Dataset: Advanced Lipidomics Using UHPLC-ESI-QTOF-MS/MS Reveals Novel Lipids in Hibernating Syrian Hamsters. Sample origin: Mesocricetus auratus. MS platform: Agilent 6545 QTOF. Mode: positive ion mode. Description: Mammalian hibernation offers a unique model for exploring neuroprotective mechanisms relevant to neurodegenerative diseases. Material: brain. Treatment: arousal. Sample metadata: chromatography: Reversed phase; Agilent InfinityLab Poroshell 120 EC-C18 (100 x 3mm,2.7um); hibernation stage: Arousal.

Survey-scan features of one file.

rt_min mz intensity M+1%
3.33 412.389 2.1e3 -
3.33 542.426 5.7e2 -
3.33 745.218 5.1e2 -
3.35 348.287 1.2e3 -
3.35 129.109 7.1e2 -
3.35 349.292 6.2e2 -
3.35 202.216 5.6e2 -
3.37 482.324 4.0e3 31
3.37 504.307 9.0e2 -
3.37 608.387 8.1e2 36
3.37 526.289 5.7e2 -
3.38 550.386 1.7e3 -
3.38 388.317 1.3e3 -
3.38 703.538 4.9e2 -
3.40 454.389 3.9e3 30
3.40 658.510 1.4e3 -
3.40 369.240 1.4e3 -
3.40 371.162 9.8e2 -
3.40 427.389 9.5e2 -
3.40 397.353 5.0e2 -
3.42 435.378 1.3e3 -
3.42 477.146 1.1e3 -
3.42 535.200 8.1e2 -
3.42 328.320 7.8e2 -
3.42 421.359 6.6e2 -
3.42 253.216 6.2e2 -
3.43 434.374 2.1e3 -
3.43 377.329 1.5e3 -
3.43 327.290 1.3e3 -
3.43 385.342 1.2e3 -
3.43 376.322 1.1e3 -
3.43 122.054 6.6e2 -
3.45 286.274 1.7e3 19
3.45 350.326 1.4e3 -
3.45 533.342 5.9e2 -
3.45 532.338 5.6e2 -
3.45 401.304 5.2e2 -
3.45 566.346 5.0e2 -
3.47 104.107 4.2e3 -
3.47 256.264 2.8e3 -
